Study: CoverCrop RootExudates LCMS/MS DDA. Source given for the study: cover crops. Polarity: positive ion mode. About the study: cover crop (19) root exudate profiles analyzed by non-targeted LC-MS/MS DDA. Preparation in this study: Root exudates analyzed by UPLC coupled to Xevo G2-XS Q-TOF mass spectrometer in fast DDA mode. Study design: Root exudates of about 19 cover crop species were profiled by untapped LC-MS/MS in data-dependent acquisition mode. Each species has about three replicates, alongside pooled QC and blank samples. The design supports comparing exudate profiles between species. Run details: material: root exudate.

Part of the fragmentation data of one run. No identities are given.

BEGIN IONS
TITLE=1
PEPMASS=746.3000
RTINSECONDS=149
145.050 1
226.146 2
228.161 11
244.159 4
438.200 3
566.247 2
567.246 1
568.272 2
586.265 1
728.299 100
729.303 26
729.343 2
730.284 1
730.305 3
746.311 42
END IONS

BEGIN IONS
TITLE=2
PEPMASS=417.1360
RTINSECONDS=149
95.092 19
129.098 15
130.065 42
132.081 100
140.078 12
169.067 17
177.100 14
185.184 14
190.091 58
213.059 12
218.086 12
240.172 18
255.163 25
255.175 58
269.128 14
286.111 12
355.132 13
400.119 17
END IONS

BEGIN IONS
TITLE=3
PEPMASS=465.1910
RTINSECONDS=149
74.026 4
96.055 3
114.066 19
114.073 4
173.095 4
209.075 4
215.114 100
216.115 8
244.155 6
256.081 3
258.137 13
276.154 7
280.143 3
361.181 4
364.156 4
390.166 4
448.181 4
448.219 6
END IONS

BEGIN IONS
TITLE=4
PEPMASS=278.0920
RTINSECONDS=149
91.056 2
110.021 5
110.028 5
118.066 2
122.063 2
123.011 2
131.055 2
136.061 10
138.056 12
150.056 3
151.068 2
166.051 5
173.057 3
174.055 2
183.040 2
196.061 11
201.047 100
219.104 2
END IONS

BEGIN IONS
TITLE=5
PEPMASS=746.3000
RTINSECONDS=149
228.161 11
244.152 4
244.163 2
262.162 1
262.174 2
390.213 3
408.225 2
420.190 1
421.197 2
438.204 2
566.249 1
568.259 2
582.224 1
586.267 2
728.298 100
729.302 30
730.318 3
746.310 46
END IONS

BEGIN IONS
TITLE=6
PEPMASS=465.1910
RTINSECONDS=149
96.054 10
96.060 9
114.067 22
157.050 7
160.072 10
187.071 7
215.113 100
215.123 52
215.138 8
216.117 13
229.074 7
244.156 16
258.134 14
276.145 8
319.104 6
349.113 8
420.123 7
465.190 8
END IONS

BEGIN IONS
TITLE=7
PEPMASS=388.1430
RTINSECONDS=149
86.096 23
110.071 100
110.078 29
112.114 19
114.066 19
114.074 24
156.077 86
169.102 15
181.084 13
190.062 26
215.087 14
215.109 17
232.068 14
232.110 15
236.062 13
244.151 15
248.113 21
284.126 16
END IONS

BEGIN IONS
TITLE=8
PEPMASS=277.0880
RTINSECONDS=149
84.081 95
84.092 19
114.069 16
117.056 17
120.082 54
130.026 19
130.033 19
136.058 26
136.067 22
148.044 71
148.075 21
150.060 23
160.042 100
178.050 34
196.062 16
207.076 16
232.119 21
260.100 18
END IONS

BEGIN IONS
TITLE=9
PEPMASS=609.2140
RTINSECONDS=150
160.072 6
182.077 16
182.087 8
198.091 55
234.113 29
242.079 17
270.114 66
271.112 9
278.101 15
296.114 7
366.156 11
367.158 6
423.155 100
424.147 9
424.169 20
458.104 8
591.212 8
609.223 12
END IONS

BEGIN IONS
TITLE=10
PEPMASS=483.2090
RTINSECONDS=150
100.087 26
100.094 10
125.073 23
182.083 24
212.117 13
243.113 95
244.110 11
270.112 18
285.141 59
286.114 10
286.148 13
302.163 35
303.163 22
303.175 37
438.213 100
439.220 15
439.235 13
466.216 35
END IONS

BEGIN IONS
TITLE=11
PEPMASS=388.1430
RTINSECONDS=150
93.047 12
110.071 100
114.068 19
129.065 11
156.075 52
156.087 14
157.050 27
157.083 10
174.074 8
177.097 10
190.060 22
215.105 10
223.143 9
236.066 31
244.156 15
258.091 9
284.130 12
294.110 13
END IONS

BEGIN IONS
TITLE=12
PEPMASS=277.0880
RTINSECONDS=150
84.082 100
120.086 30
130.031 24
131.051 20
132.082 21
146.061 14
148.039 22
148.048 17
150.065 14
160.041 90
161.054 13
178.050 32
178.087 12
186.088 14
196.064 42
201.044 18
232.138 19
234.107 15
END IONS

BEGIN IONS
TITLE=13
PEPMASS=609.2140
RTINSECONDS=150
144.080 11
165.054 9
182.081 16
198.093 53
216.102 10
234.112 25
235.131 9
242.077 9
242.086 19
270.108 24
270.118 27
278.109 36
282.120 18
366.153 11
366.168 21
410.149 14
423.158 100
424.158 22
END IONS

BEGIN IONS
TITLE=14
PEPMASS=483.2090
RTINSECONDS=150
100.089 9
136.076 12
182.077 12
182.084 25
212.113 17
242.133 9
243.113 90
243.127 17
270.112 15
285.137 47
286.145 15
302.163 19
303.173 19
304.174 11
438.213 100
438.237 9
439.212 19
466.213 22
END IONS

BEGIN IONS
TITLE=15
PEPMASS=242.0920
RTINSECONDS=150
70.066 27
91.055 100
95.050 17
98.063 20
100.077 13
103.052 18
103.059 18
118.066 55
119.051 33
120.085 21
123.047 36
125.072 25
128.049 19
135.070 31
136.079 36
137.072 14
173.079 32
201.066 20
END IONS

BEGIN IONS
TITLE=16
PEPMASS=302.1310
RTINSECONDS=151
97.064 12
102.092 38
108.047 12
112.115 11
138.061 13
140.113 18
143.068 12
161.097 13
169.024 16
173.067 18
173.077 38
175.077 13
190.054 13
199.059 30
200.106 12
203.066 12
243.112 100
244.116 12
END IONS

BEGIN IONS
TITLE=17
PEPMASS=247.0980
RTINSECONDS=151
56.057 45
74.063 100
94.001 27
99.049 33
100.079 25
102.059 28
115.006 41
117.068 26
122.061 31
123.022 92
128.067 41
130.067 43
136.063 81
148.087 30
158.057 35
188.087 43
229.159 50
229.176 50
END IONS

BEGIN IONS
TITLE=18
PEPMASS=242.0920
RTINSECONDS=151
83.090 15
91.054 100
91.063 24
103.051 11
106.066 16
108.080 13
109.065 11
118.067 25
119.047 30
119.053 16
135.064 11
136.082 23
141.065 13
156.084 15
173.068 13
177.109 11
196.073 11
197.108 11
END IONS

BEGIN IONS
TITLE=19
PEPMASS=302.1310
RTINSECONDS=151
97.067 44
98.066 39
102.055 22
102.092 100
123.115 23
143.037 19
146.064 19
160.111 27
166.131 36
169.016 30
185.040 19
185.081 30
202.077 24
203.084 19
243.091 22
243.106 48
243.122 79
244.108 19
END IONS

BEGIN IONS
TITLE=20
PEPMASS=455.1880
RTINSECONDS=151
106.052 20
133.085 26
141.105 30
189.093 41
200.093 30
202.118 19
202.125 23
231.103 57
248.129 100
248.142 24
249.129 24
256.135 20
265.159 19
276.121 29
293.137 20
293.153 70
294.158 24
332.161 25
END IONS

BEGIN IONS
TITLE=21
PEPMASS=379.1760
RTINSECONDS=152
84.081 93
84.088 23
115.005 23
120.083 71
126.058 26
129.097 23
129.104 100
130.047 31
130.089 32
133.064 35
157.052 39
164.077 35
173.048 43
181.099 30
209.088 56
209.098 56
219.124 30
227.103 84
END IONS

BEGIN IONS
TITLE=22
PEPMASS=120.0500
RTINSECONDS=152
65.039 25
77.039 85
78.045 10
79.054 6
79.057 16
91.044 6
91.054 17
91.062 9
92.057 17
93.033 7
93.045 14
93.058 18
93.069 12
102.047 10
103.052 100
106.063 6
106.067 7
117.067 14
END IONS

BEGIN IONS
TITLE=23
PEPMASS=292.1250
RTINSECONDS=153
91.052 22
120.083 21
130.062 17
136.077 30
146.061 66
160.043 26
163.090 21
164.074 67
172.086 17
176.107 52
188.068 32
192.064 57
192.073 42
192.152 19
200.115 32
210.075 100
211.091 29
257.152 21
END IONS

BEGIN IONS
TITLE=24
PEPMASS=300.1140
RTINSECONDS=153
108.048 29
110.067 19
140.027 22
140.034 100
140.043 38
158.046 61
177.105 45
182.046 42
186.083 19
192.146 19
194.115 21
197.145 21
222.115 22
230.075 19
240.107 21
240.124 19
254.094 21
283.082 26
END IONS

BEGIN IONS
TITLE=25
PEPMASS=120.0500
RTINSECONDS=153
65.038 12
77.036 81
77.041 100
78.045 9
79.053 42
79.062 10
91.053 50
92.055 16
94.065 8
102.036 9
102.043 8
103.054 41
103.061 43
105.053 14
106.058 5
106.068 24
117.058 5
118.070 10
END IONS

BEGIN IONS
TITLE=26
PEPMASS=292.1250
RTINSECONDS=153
70.033 26
91.057 23
136.062 35
144.079 25
146.061 67
149.030 32
172.094 40
173.087 29
173.102 36
174.096 53
176.109 79
188.078 26
192.065 100
201.107 28
210.070 62
210.082 80
211.091 28
275.099 37
END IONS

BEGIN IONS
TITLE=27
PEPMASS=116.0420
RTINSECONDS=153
63.025 16
64.031 7
69.050 11
70.053 14
70.071 30
75.010 10
76.032 9
78.031 8
78.035 20
81.069 8
89.038 100
89.044 37
90.040 8
90.046 17
90.051 10
91.049 7
91.055 23
END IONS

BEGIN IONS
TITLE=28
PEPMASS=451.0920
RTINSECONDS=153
186.051 3
186.994 17
201.043 14
201.056 4
232.062 15
240.127 3
245.034 100
246.034 6
272.157 4
298.144 3
299.007 3
307.103 3
343.031 3
343.044 9
353.182 3
369.144 3
375.061 10
419.095 5
END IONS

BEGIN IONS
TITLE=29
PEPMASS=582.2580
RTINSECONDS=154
87.059 14
129.100 20
129.108 40
145.092 14
178.122 66
178.133 19
208.136 15
226.148 53
227.150 18
262.171 19
529.178 14
564.232 41
564.261 100
564.309 20
565.282 19
566.245 29
566.271 29
582.252 63
END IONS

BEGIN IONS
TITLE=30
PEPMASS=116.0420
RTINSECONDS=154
70.063 42
71.067 6
75.010 20
89.038 50
89.044 100
90.046 33
90.055 14
91.050 14
91.057 27
END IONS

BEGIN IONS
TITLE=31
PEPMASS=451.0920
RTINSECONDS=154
110.982 5
115.008 5
128.036 3
150.105 3
186.055 3
186.992 13
201.044 12
232.064 20
245.034 100
246.031 6
246.045 5
260.128 3
307.104 5
329.065 4
375.059 12
419.083 3
419.098 4
433.131 3
END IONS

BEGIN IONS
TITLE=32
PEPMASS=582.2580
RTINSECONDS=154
127.042 21
129.102 20
178.121 69
226.147 44
228.157 28
228.167 16
240.169 13
244.152 15
244.167 15
262.174 17
281.168 17
402.222 12
417.203 14
564.250 31
564.271 100
565.272 52
566.231 16
566.248 16
END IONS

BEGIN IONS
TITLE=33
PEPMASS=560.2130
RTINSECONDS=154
120.080 92
142.062 100
146.059 47
187.072 29
200.077 26
206.116 25
215.089 21
217.099 37
234.121 45
251.118 24
260.100 90
260.113 61
327.210 29
341.117 25
379.168 26
456.165 20
495.250 24
543.192 29
END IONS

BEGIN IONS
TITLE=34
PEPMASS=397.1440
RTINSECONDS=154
112.047 11
114.068 10
121.051 8
130.061 8
140.041 15
140.049 27
158.058 100
160.074 10
203.086 11
212.143 9
222.168 10
242.119 9
259.104 33
296.159 8
354.163 9
362.147 8
380.140 8
380.177 11
END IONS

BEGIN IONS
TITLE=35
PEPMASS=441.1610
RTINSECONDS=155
114.057 3
114.098 2
130.051 3
132.080 3
133.063 9
136.063 4
136.084 2
147.082 5
175.077 4
233.127 21
234.139 3
261.126 8
262.108 100
262.140 2
263.109 15
263.128 3
279.136 42
305.134 3
END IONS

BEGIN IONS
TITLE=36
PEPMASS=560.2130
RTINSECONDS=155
120.082 100
146.060 12
159.084 11
173.132 12
201.124 17
215.113 17
217.098 23
220.099 12
251.102 28
260.108 12
260.117 21
265.122 20
306.114 13
368.174 11
428.124 11
440.156 11
456.197 15
543.189 14
END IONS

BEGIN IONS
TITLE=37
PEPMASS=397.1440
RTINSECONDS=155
88.041 11
96.062 9
108.080 9
114.070 9
120.081 12
121.073 11
140.044 18
140.050 14
156.080 14
158.058 100
177.100 10
190.082 10
191.022 10
196.083 10
246.134 10
249.077 9
259.104 44
259.115 24
END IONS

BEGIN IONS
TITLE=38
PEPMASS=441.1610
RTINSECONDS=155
84.084 3
130.052 5
133.066 11
136.060 4
147.081 3
149.071 3
175.074 5
175.083 4
209.104 3
233.132 13
241.109 4
261.120 6
262.108 100
262.129 7
263.119 10
279.135 30
279.149 12
280.138 4
END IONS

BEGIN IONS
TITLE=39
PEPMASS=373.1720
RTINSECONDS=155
86.093 25
86.100 28
108.082 23
129.062 21
130.053 100
147.081 27
160.078 21
177.096 27
194.127 26
198.123 26
199.190 21
208.143 32
313.129 21
314.125 20
355.134 23
355.182 46
355.200 29
373.171 20
END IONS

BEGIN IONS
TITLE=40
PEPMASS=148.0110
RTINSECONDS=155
74.016 9
75.026 16
77.036 8
91.053 9
93.063 8
93.072 11
102.033 100
102.040 81
103.062 7
106.067 9
115.057 5
120.079 12
121.078 8
130.030 60
131.077 8
132.078 8
146.060 7
146.099 12
END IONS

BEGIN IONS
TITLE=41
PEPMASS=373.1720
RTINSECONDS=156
86.097 55
101.078 62
108.080 79
116.077 79
130.053 100
137.072 37
139.091 37
146.055 38
178.124 43
190.129 38
208.134 39
212.130 31
223.149 40
238.088 30
272.111 31
355.185 93
356.199 35
373.177 33
END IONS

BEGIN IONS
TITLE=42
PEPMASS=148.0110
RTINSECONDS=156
75.022 10
75.028 7
77.045 15
80.054 6
91.056 12
102.031 70
102.038 100
103.059 6
118.063 7
120.079 9
120.086 6
130.029 62
130.066 7
131.037 6
131.078 5
132.050 5
132.085 12
133.049 9
END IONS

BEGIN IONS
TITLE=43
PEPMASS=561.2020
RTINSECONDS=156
103.056 4
120.081 100
121.085 4
129.102 2
146.060 32
147.063 2
206.086 2
231.123 4
233.096 5
233.105 2
251.105 37
255.178 2
256.086 1
275.108 2
300.123 2
337.138 1
404.222 2
456.177 2
END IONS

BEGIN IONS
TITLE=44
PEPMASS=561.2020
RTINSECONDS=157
103.053 3
118.064 3
120.081 100
121.086 7
146.060 42
147.067 5
187.082 3
233.091 5
251.103 34
252.101 5
255.168 5
274.099 3
275.102 2
282.116 3
298.157 3
317.119 2
363.148 2
456.182 5
END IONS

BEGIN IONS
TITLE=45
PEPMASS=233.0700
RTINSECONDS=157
71.013 3
91.059 4
99.008 100
100.013 4
106.067 11
120.046 3
130.067 6
132.043 3
134.062 17
145.078 3
146.058 3
147.063 3
152.075 4
157.048 6
174.093 3
174.122 3
187.060 5
219.065 4
END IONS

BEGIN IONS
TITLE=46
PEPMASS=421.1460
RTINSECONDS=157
116.071 28
127.037 19
135.083 21
165.095 23
166.088 24
172.072 32
172.089 20
190.086 32
228.162 20
232.065 100
244.158 18
302.106 36
302.122 21
320.123 32
332.135 30
392.805 22
404.156 25
404.214 26
END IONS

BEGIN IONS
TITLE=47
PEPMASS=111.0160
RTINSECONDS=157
65.041 46
68.998 61
71.013 100
76.018 34
81.033 34
81.038 41
83.015 62
85.029 31
94.068 30
109.001 34
109.025 30
END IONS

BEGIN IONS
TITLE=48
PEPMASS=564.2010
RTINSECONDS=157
120.083 50
146.061 81
178.122 31
198.091 44
202.069 32
221.092 45
221.107 32
228.102 62
228.116 50
231.079 69
233.095 43
264.124 64
270.115 36
299.113 39
300.111 30
365.136 100
366.141 49
548.246 29
END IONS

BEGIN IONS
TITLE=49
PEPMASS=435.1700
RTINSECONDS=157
127.026 45
130.049 34
141.046 32
142.122 21
158.076 29
160.071 23
169.035 56
177.095 24
199.002 26
229.053 100
229.067 23
230.057 33
244.118 22
249.053 20
316.110 24
417.184 36
418.158 55
418.181 45
END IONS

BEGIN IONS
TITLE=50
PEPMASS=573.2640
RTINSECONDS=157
129.100 68
129.110 100
130.047 21
166.061 23
177.106 24
181.090 32
196.063 23
221.099 30
245.132 25
246.147 20
323.082 23
349.173 51
353.227 23
411.160 20
440.248 73
459.255 21
555.290 22
573.265 30
END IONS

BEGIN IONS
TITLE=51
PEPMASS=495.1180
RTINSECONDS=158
154.970 6
186.991 5
213.001 15
213.014 14
213.125 4
231.016 23
245.035 100
246.040 12
258.090 5
282.102 5
289.059 40
321.088 34
322.095 7
341.139 5
401.073 4
406.119 6
419.086 16
477.169 6
END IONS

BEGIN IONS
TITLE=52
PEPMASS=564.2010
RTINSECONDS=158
168.991 57
172.055 28
178.131 29
198.098 76
222.103 30
224.083 41
228.108 44
246.121 51
254.089 28
270.116 32
299.104 79
311.108 47
319.131 49
354.165 30
365.124 46
365.139 100
402.219 28
548.235 39
END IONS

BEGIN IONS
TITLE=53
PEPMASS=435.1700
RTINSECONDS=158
127.032 18
130.049 19
157.069 26
160.077 23
168.069 24
169.036 93
170.070 24
191.086 17
229.053 100
229.067 77
230.054 34
273.089 21
317.123 17
326.136 21
417.247 18
418.161 37
418.174 24
418.218 26
END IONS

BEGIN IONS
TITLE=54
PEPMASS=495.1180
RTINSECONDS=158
99.056 6
115.043 6
116.074 7
187.029 7
200.060 6
201.045 12
206.118 7
213.006 19
231.019 24
245.035 100
246.036 8
289.054 16
289.067 19
321.084 37
321.107 11
348.155 7
401.070 6
419.089 19
END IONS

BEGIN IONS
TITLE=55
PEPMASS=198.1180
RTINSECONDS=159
70.064 100
83.088 23
94.063 5
96.078 4
99.056 10
104.029 5
108.085 4
115.056 18
116.063 10
116.072 13
127.051 8
128.051 6
128.059 6
129.066 5
140.051 5
152.144 15
154.057 5
154.064 5
END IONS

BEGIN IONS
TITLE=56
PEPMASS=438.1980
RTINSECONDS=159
116.071 9
120.078 5
120.088 6
158.056 10
160.064 7
180.088 8
190.093 10
194.116 6
207.119 6
231.045 7
232.053 6
244.160 5
258.133 5
262.164 100
263.172 5
316.103 8
355.130 8
420.152 10
END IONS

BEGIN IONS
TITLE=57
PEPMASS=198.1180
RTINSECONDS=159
68.051 6
70.067 100
71.071 7
83.087 15
116.061 7
116.071 17
116.077 9
123.084 5
128.068 4
130.066 8
135.108 6
136.085 4
138.123 5
138.138 4
152.150 7
156.083 5
180.079 5
181.074 5
END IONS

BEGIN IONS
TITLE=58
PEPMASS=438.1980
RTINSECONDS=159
116.078 9
120.078 10
152.071 12
158.058 14
158.068 8
160.074 7
180.095 8
190.088 11
207.119 8
232.052 9
232.060 9
235.157 8
262.155 28
262.167 100
263.168 8
277.115 8
310.108 8
375.155 7
END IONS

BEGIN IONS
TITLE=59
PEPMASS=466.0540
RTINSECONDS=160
136.077 17
144.076 34
144.086 40
158.977 16
201.988 16
202.963 47
202.971 21
216.115 37
217.092 29
217.103 22
218.025 18
234.123 46
260.005 38
261.007 100
292.029 21
363.163 27
363.178 44
448.232 17
END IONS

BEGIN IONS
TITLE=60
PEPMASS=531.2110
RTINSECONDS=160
120.080 100
121.097 6
127.088 47
127.095 10
129.102 6
146.062 37
216.154 8
219.150 14
221.094 34
245.128 10
245.139 10
246.142 10
251.107 8
282.105 6
286.143 7
350.172 25
513.185 6
514.245 19
END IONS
